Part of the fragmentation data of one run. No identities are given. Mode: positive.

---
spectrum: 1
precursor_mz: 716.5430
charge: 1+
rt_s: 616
mz_values: [143.0830, 186.1479, 221.1168, 314.1833, 399.9878, 441.1455, 477.3532, 480.4430, 522.3665, 535.3972, 543.3931, 551.4611, 614.4657, 615.4696, 615.5250, 616.4731, 625.4801, 630.4603, 659.5661, 698.4981, 699.5085, 716.5428]
intensity_values: [59, 85, 44, 61, 37, 80, 133, 49, 32, 61, 85, 64, 78, 218, 43, 62, 144, 35, 97, 75, 47, 999]

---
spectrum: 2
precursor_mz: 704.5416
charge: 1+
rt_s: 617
mz_values: [113.0955, 119.0838, 153.0904, 241.1548, 259.1339, 355.2514, 393.2756, 402.2708, 463.2677, 465.3496, 469.4135, 519.4067, 588.5020, 589.4604, 602.5154, 647.7664, 704.5432]
intensity_values: [96, 117, 60, 53, 57, 21, 51, 69, 21, 25, 15, 35, 24, 47, 15, 7, 999]

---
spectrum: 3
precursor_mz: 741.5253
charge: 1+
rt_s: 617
mz_values: [184.0716, 295.1674, 442.3426, 460.3068, 472.3008, 491.3371, 497.3134, 524.4774, 526.3652, 528.4250, 545.4141, 599.4921, 608.5154, 659.5125, 667.4955, 691.5266, 701.4954, 711.5116, 713.5390, 727.5127, 741.5325]
intensity_values: [231, 234, 87, 109, 96, 145, 111, 110, 91, 58, 175, 110, 104, 121, 47, 100, 18, 137, 89, 184, 999]

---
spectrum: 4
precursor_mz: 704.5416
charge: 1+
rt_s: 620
mz_values: [184.0726, 280.2285, 291.2640, 294.2411, 341.2117, 491.3320, 542.3557, 602.5180, 634.5308, 672.5156, 674.5313, 686.5838, 687.5384, 704.5426]
intensity_values: [134, 196, 58, 56, 52, 50, 179, 75, 40, 97, 13, 180, 32, 999]

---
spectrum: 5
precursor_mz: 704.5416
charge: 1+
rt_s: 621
mz_values: [141.1064, 147.1174, 193.1050, 233.0582, 375.1379, 506.4352, 514.3803, 546.4569, 548.4975, 570.4805, 672.5110, 673.5227, 676.5489, 704.5436]
intensity_values: [964, 585, 485, 272, 866, 270, 339, 204, 52, 237, 370, 999, 193, 787]

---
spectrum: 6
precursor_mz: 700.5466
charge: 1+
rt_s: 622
mz_values: [141.1268, 185.1301, 237.1293, 313.1783, 341.3012, 357.1317, 440.2818, 549.4235, 584.4175, 602.4664, 627.4717, 628.4888, 629.4851, 631.4896, 641.4608, 644.5197, 654.4988, 654.5219, 670.4894, 670.5350, 674.5539, 700.5455]
intensity_values: [106, 66, 61, 71, 72, 57, 44, 65, 39, 63, 59, 89, 144, 40, 25, 23, 97, 64, 58, 63, 114, 999]

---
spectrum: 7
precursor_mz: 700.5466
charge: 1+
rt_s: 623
mz_values: [83.0862, 99.0787, 143.0827, 180.1004, 212.1113, 249.1845, 350.1638, 435.3651, 642.4619, 669.5225, 670.5384, 682.5278, 683.5282, 700.5498]
intensity_values: [170, 531, 484, 685, 999, 438, 341, 554, 222, 160, 359, 798, 97, 547]

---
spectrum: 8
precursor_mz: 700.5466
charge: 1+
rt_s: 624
mz_values: [57.0344, 87.0995, 99.0449, 119.0875, 159.0986, 177.1125, 280.2328, 311.2032, 339.2903, 477.3601, 533.3930, 559.3967, 584.4591, 601.4998, 613.4748, 639.4619, 642.4813, 657.4960, 659.4931, 683.5716, 700.5472]
intensity_values: [35, 170, 99, 169, 42, 210, 37, 116, 102, 84, 103, 121, 42, 42, 67, 20, 85, 13, 185, 56, 999]

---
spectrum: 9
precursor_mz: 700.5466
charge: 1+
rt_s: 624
mz_values: [71.0860, 107.0861, 316.3154, 385.3148, 415.2665, 512.3728, 520.4308, 548.4378, 585.4730, 603.4731, 615.3304, 627.4609, 628.5073, 641.5286, 642.4770, 668.5270, 669.4635, 669.5260, 683.5369, 700.5503]
intensity_values: [463, 604, 165, 84, 304, 586, 372, 290, 319, 71, 182, 32, 102, 210, 381, 175, 327, 102, 390, 999]

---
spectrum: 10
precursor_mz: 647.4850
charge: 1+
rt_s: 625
mz_values: [201.1652, 227.1789, 237.1295, 349.1981, 378.3150, 529.4235, 567.4880, 647.4859]
intensity_values: [7, 7, 8, 29, 8, 6, 7, 999]

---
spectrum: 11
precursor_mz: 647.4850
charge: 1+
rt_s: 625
mz_values: [60.0434, 123.0799, 175.1136, 180.0874, 181.1548, 227.1992, 322.2025, 349.1991, 350.2026, 363.1676, 494.3473, 616.3328, 630.4781, 647.4856]
intensity_values: [17, 31, 33, 23, 27, 7, 17, 187, 83, 22, 23, 5, 10, 999]

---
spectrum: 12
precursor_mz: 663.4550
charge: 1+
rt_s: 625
mz_values: [173.1355, 381.2726, 397.2392, 397.3304, 409.2697, 599.4576, 663.4578]
intensity_values: [142, 263, 9, 64, 138, 140, 999]

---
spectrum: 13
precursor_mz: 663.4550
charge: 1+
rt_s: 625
mz_values: [58.0659, 82.0732, 83.0860, 91.0514, 109.0988, 233.1920, 311.2992, 325.2834, 525.3464, 543.3783, 663.4560]
intensity_values: [644, 574, 190, 860, 948, 423, 363, 450, 208, 266, 999]

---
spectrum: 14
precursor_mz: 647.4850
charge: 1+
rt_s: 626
mz_values: [57.0691, 94.0633, 223.1704, 314.2792, 349.1982, 405.1955, 453.3145, 465.3338, 517.4207, 629.5317, 647.4848]
intensity_values: [31, 46, 13, 8, 11, 10, 24, 16, 22, 27, 999]

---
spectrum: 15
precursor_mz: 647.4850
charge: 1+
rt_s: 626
mz_values: [97.0996, 217.9685, 218.1866, 227.1961, 249.1891, 349.1938, 452.2643, 481.3979, 560.4982, 615.5216, 629.4271, 647.4852]
intensity_values: [144, 41, 42, 45, 45, 155, 132, 60, 46, 45, 120, 999]

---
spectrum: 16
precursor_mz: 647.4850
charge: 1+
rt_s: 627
mz_values: [137.0941, 227.1989, 314.2732, 339.2980, 364.2834, 408.2730, 436.3758, 437.3503, 647.4865]
intensity_values: [15, 168, 20, 30, 6, 40, 8, 17, 999]

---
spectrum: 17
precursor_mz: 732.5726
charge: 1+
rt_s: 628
mz_values: [83.0860, 132.0874, 245.1471, 253.1607, 267.1721, 393.3180, 401.3512, 450.3243, 498.4255, 507.3560, 519.4129, 575.4462, 591.1942, 640.5350, 643.5161, 654.4883, 666.4996, 697.5776, 703.5245, 715.5509, 732.5733]
intensity_values: [18, 117, 47, 122, 28, 115, 21, 32, 20, 106, 24, 25, 13, 61, 70, 20, 23, 31, 92, 48, 999]

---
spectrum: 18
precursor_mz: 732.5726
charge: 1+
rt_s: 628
mz_values: [55.0545, 81.0308, 107.0832, 139.0347, 220.0618, 224.1122, 323.1810, 393.2677, 548.3978, 550.4474, 551.4450, 571.4787, 614.4601, 616.4953, 617.4874, 636.5040, 642.5065, 701.5541, 702.4854, 703.5579, 715.4911, 732.5745]
intensity_values: [98, 253, 222, 222, 276, 231, 102, 171, 128, 193, 245, 154, 122, 359, 204, 102, 201, 237, 106, 222, 164, 999]

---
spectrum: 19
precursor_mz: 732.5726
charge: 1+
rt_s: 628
mz_values: [70.0649, 94.0711, 95.0868, 109.0641, 135.1135, 143.0612, 159.1132, 197.0810, 358.1975, 410.2272, 414.2559, 424.1534, 532.4211, 598.4813, 602.4642, 602.5424, 615.4483, 616.4896, 658.4940, 700.5375, 702.5156, 714.4119]
intensity_values: [721, 503, 624, 999, 800, 577, 552, 440, 377, 305, 301, 220, 200, 595, 837, 193, 340, 190, 162, 567, 197, 404]

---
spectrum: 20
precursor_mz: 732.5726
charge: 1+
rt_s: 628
mz_values: [253.2166, 267.1554, 356.0365, 365.1895, 507.3664, 550.3839, 616.4941, 617.4921, 633.5212, 700.5665, 703.5501, 732.5728]
intensity_values: [101, 18, 33, 79, 48, 17, 184, 46, 24, 60, 76, 999]

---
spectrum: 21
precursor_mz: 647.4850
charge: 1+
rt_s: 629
mz_values: [85.1003, 396.3614, 555.2289, 616.5079, 647.4845]
intensity_values: [51, 10, 9, 21, 999]

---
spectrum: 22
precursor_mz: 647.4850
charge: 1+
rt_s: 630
mz_values: [81.0710, 221.1560, 425.3276, 612.5284, 630.4781, 632.4970, 647.4844]
intensity_values: [82, 128, 61, 77, 69, 87, 999]

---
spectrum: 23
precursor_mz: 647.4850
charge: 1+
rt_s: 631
mz_values: [57.0687, 67.0611, 164.1136, 195.1359, 477.3909, 647.4839]
intensity_values: [92, 77, 208, 178, 293, 999]

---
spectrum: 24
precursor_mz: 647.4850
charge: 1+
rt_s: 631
mz_values: [57.0690, 81.0683, 85.0270, 127.0552, 151.0762, 286.1881, 629.5620]
intensity_values: [306, 709, 999, 486, 210, 61, 60]

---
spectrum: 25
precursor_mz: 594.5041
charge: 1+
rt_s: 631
mz_values: [87.2517, 99.1175, 578.4845, 594.5082]
intensity_values: [29, 41, 32, 999]

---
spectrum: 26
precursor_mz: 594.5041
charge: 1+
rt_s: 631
mz_values: [57.0705, 99.0815, 155.0832, 562.4826, 594.5054]
intensity_values: [169, 185, 240, 171, 999]

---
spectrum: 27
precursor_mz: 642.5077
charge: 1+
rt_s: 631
mz_values: [117.0680, 117.0977, 167.0675, 274.2559, 472.4450, 613.4752, 626.5223, 642.5067]
intensity_values: [187, 8, 77, 54, 36, 31, 102, 999]

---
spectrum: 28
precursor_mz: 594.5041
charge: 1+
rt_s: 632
mz_values: [81.0704, 243.1714, 340.2535, 579.5054, 594.5060]
intensity_values: [86, 38, 51, 33, 999]

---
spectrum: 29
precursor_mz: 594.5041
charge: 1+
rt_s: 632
mz_values: [57.0704, 69.0680, 109.0992, 109.1206, 563.4968, 594.5062]
intensity_values: [412, 466, 431, 14, 158, 999]

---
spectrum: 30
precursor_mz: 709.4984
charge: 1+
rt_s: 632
mz_values: [57.0703, 241.0781, 355.3221, 413.2191, 486.3310, 661.5101, 667.5033, 709.4999]
intensity_values: [573, 58, 172, 90, 188, 113, 68, 999]

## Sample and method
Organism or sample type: Tunicata
Acquired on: 6545 Q-TOF LC/MS
Preparation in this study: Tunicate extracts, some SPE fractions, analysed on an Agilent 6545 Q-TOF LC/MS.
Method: Agilent 6545 Q-TOF LC/MS
Material: tunicate
Project: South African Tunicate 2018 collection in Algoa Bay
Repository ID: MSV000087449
